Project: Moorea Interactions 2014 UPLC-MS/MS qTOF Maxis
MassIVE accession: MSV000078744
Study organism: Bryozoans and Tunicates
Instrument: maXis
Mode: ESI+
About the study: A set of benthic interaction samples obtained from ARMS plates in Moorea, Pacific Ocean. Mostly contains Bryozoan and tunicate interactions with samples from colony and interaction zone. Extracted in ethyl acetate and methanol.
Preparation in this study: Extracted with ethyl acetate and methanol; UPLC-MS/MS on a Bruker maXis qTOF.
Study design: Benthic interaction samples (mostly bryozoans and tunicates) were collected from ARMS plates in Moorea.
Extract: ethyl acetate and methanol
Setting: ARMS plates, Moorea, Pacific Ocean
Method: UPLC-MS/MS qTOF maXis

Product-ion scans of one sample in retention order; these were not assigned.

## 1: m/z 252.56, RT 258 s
pic 55.49 / 34.0
pic 138.82 / 32.1
pic 187.61 / 31.4
pic 191.62 / 37.7
pic 193.69 / 31.4
pic 230.56 / 71.1
pic 234.58 / 100.0
pic 236.57 / 49.0
pic 250.74 / 37.7
pic 252.55 / 45.3

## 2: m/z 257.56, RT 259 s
pic 114.88 / 32.5
pic 175.39 / 33.2
pic 179.76 / 31.2
pic 182.63 / 28.1
pic 198.62 / 28.8
pic 211.60 / 36.9
pic 212.58 / 31.9
pic 216.59 / 100.0
pic 223.59 / 28.1
pic 234.57 / 54.4

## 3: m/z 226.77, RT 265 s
pic 64.85 / 44.7
pic 138.74 / 100.0
pic 140.74 / 55.3
pic 154.76 / 55.3
pic 156.73 / 54.3
pic 157.72 / 42.7
pic 162.67 / 51.5
pic 168.69 / 43.7
pic 184.68 / 50.5
pic 191.64 / 45.6

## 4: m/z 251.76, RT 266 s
pic 159.46 / 38.8
pic 166.30 / 41.5
pic 166.69 / 38.1
pic 176.79 / 52.4
pic 182.65 / 54.4
pic 198.62 / 57.1
pic 212.58 / 38.1
pic 216.59 / 46.9
pic 221.57 / 40.8
pic 234.57 / 100.0

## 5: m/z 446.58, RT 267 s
pic 109.87 / 40.6
pic 318.52 / 40.6
pic 336.32 / 41.4
pic 342.06 / 42.2
pic 372.42 / 38.3
pic 398.22 / 42.2
pic 416.36 / 43.0
pic 430.27 / 45.3
pic 446.58 / 100.0
pic 446.64 / 53.1

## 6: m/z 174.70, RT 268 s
pic 72.11 / 26.9
pic 106.80 / 31.6
pic 122.76 / 25.9
pic 122.85 / 29.0
pic 133.72 / 24.4
pic 156.71 / 30.6
pic 157.71 / 49.7
pic 164.76 / 25.4
pic 172.70 / 28.0
pic 174.69 / 100.0

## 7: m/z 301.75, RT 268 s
pic 110.16 / 35.3
pic 113.56 / 37.3
pic 198.31 / 35.3
pic 199.72 / 31.3
pic 212.29 / 42.0
pic 212.57 / 32.0
pic 225.26 / 36.7
pic 242.77 / 50.0
pic 299.82 / 34.7
pic 301.82 / 100.0

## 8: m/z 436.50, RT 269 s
pic 201.39 / 67.4
pic 224.77 / 46.3
pic 265.54 / 47.4
pic 294.20 / 50.5
pic 322.39 / 42.1
pic 339.32 / 58.9
pic 342.25 / 43.2
pic 378.27 / 48.4
pic 436.50 / 100.0
pic 436.54 / 44.2

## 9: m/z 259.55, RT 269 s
pic 97.41 / 41.5
pic 101.80 / 44.1
pic 165.66 / 40.6
pic 167.31 / 50.0
pic 182.69 / 40.6
pic 200.61 / 100.0
pic 216.59 / 43.2
pic 234.57 / 70.3
pic 236.57 / 65.2
pic 237.52 / 43.2

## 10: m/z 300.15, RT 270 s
pic 202.27 / 67.8
pic 205.79 / 57.5
pic 218.56 / 59.8
pic 230.79 / 56.3
pic 232.07 / 66.7
pic 232.57 / 57.5
pic 243.24 / 100.0
pic 252.23 / 72.4
pic 280.99 / 63.2
pic 281.17 / 58.6

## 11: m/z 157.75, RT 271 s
pic 89.31 / 16.1
pic 97.80 / 100.0
pic 106.80 / 14.9
pic 115.79 / 18.4
pic 116.79 / 14.2
pic 120.75 / 16.5
pic 124.78 / 15.2
pic 126.77 / 30.4
pic 133.77 / 15.8
pic 143.76 / 16.5

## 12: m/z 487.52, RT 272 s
pic 180.77 / 11.3
pic 277.60 / 11.5
pic 287.71 / 10.9
pic 369.32 / 11.3
pic 370.31 / 12.0
pic 393.65 / 10.7
pic 396.26 / 10.7
pic 409.13 / 10.1
pic 457.12 / 10.5
pic 487.52 / 100.0

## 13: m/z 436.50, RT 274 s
pic 175.83 / 44.0
pic 295.08 / 39.2
pic 300.43 / 44.0
pic 304.88 / 44.0
pic 310.20 / 40.8
pic 312.87 / 41.6
pic 323.34 / 40.8
pic 332.42 / 40.8
pic 345.11 / 45.6
pic 436.50 / 100.0

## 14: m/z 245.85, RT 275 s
pic 99.92 / 32.6
pic 116.75 / 36.7
pic 133.77 / 37.4
pic 134.84 / 36.7
pic 146.85 / 33.3
pic 202.90 / 32.6
pic 227.87 / 78.9
pic 230.56 / 40.8
pic 232.59 / 35.4
pic 245.85 / 100.0

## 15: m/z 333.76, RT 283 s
pic 98.25 / 25.2
pic 145.88 / 39.9
pic 227.87 / 73.1
pic 228.87 / 28.6
pic 234.77 / 26.0
pic 241.86 / 36.1
pic 271.83 / 100.0
pic 294.44 / 28.1
pic 295.47 / 25.2
pic 333.77 / 32.8

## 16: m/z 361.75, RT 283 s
pic 106.88 / 28.4
pic 186.74 / 29.0
pic 208.59 / 30.8
pic 255.86 / 39.6
pic 272.44 / 33.1
pic 289.66 / 30.2
pic 327.68 / 41.4
pic 327.92 / 34.3
pic 338.35 / 30.8
pic 361.75 / 100.0

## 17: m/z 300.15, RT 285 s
pic 197.34 / 47.1
pic 206.77 / 42.7
pic 230.27 / 65.2
pic 234.25 / 38.4
pic 243.24 / 68.1
pic 243.74 / 94.2
pic 252.23 / 63.0
pic 252.38 / 47.1
pic 252.74 / 61.6
pic 261.22 / 100.0

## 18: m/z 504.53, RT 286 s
pic 256.47 / 16.4
pic 262.21 / 17.9
pic 368.25 / 19.8
pic 394.82 / 17.0
pic 416.15 / 14.8
pic 448.16 / 14.5
pic 456.48 / 17.0
pic 485.46 / 16.0
pic 504.46 / 38.1
pic 504.53 / 100.0

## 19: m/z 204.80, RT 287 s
pic 132.89 / 38.2
pic 134.86 / 43.1
pic 138.74 / 44.1
pic 146.74 / 32.3
pic 148.71 / 37.3
pic 174.71 / 45.1
pic 180.70 / 27.4
pic 182.69 / 49.0
pic 200.63 / 100.0
pic 202.66 / 35.3

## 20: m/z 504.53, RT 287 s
pic 56.12 / 25.3
pic 147.33 / 21.0
pic 364.09 / 20.2
pic 394.87 / 26.2
pic 466.77 / 23.2
pic 471.50 / 19.3
pic 485.48 / 30.5
pic 501.51 / 28.8
pic 504.46 / 46.4
pic 504.53 / 100.0

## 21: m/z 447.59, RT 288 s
pic 157.83 / 100.0
pic 208.81 / 34.0
pic 210.81 / 72.4
pic 229.80 / 40.4
pic 238.80 / 35.3
pic 263.78 / 34.6
pic 308.13 / 39.1
pic 321.35 / 41.0
pic 390.77 / 35.9
pic 418.10 / 35.9

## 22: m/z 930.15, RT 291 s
pic 319.72 / 15.4
pic 337.74 / 19.6
pic 411.63 / 29.5
pic 429.61 / 72.9
pic 430.60 / 30.4
pic 447.59 / 51.5
pic 448.59 / 29.5
pic 465.57 / 100.0
pic 466.58 / 40.1
pic 466.62 / 16.0

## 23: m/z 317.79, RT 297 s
pic 101.93 / 32.0
pic 142.81 / 13.5
pic 158.79 / 11.8
pic 187.28 / 14.7
pic 236.72 / 13.0
pic 239.52 / 14.0
pic 252.52 / 12.3
pic 255.86 / 100.0
pic 256.86 / 32.0
pic 317.80 / 36.0

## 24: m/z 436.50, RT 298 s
pic 113.53 / 16.6
pic 170.82 / 13.0
pic 262.18 / 14.0
pic 265.71 / 12.8
pic 282.47 / 11.8
pic 315.37 / 12.0
pic 316.44 / 12.3
pic 335.30 / 13.5
pic 406.53 / 13.3
pic 436.50 / 100.0

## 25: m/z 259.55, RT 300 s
pic 102.12 / 34.4
pic 149.80 / 37.8
pic 193.59 / 50.4
pic 200.63 / 46.2
pic 214.60 / 37.8
pic 215.61 / 42.9
pic 216.58 / 35.3
pic 230.56 / 36.1
pic 234.57 / 100.0
pic 250.47 / 39.5

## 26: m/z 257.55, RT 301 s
pic 55.39 / 35.9
pic 63.30 / 42.5
pic 101.79 / 36.8
pic 136.62 / 38.7
pic 138.24 / 64.2
pic 164.72 / 34.9
pic 198.60 / 37.7
pic 200.61 / 100.0
pic 234.57 / 36.8
pic 236.56 / 38.7

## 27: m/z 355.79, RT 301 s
pic 98.93 / 26.3
pic 122.89 / 40.9
pic 211.66 / 28.7
pic 223.78 / 26.9
pic 224.61 / 31.6
pic 264.13 / 26.3
pic 312.41 / 27.5
pic 323.32 / 27.5
pic 353.77 / 28.7
pic 355.79 / 100.0

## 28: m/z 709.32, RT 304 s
pic 88.13 / 35.5
pic 411.69 / 36.1
pic 436.50 / 100.0
pic 437.50 / 48.4
pic 489.50 / 30.3
pic 501.47 / 35.5
pic 524.85 / 28.4
pic 531.96 / 35.5
pic 553.99 / 36.8
pic 555.39 / 28.4

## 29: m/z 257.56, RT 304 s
pic 148.77 / 45.8
pic 162.77 / 48.3
pic 204.70 / 39.0
pic 214.59 / 59.3
pic 217.60 / 41.5
pic 218.58 / 48.3
pic 234.56 / 100.0
pic 236.57 / 43.2
pic 241.24 / 44.1
pic 252.55 / 39.8

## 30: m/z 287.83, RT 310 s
pic 105.92 / 63.6
pic 131.62 / 29.7
pic 176.63 / 29.7
pic 216.60 / 29.7
pic 222.77 / 30.3
pic 231.07 / 29.7
pic 241.86 / 100.0
pic 249.04 / 38.2
pic 265.49 / 32.7
pic 287.83 / 47.3
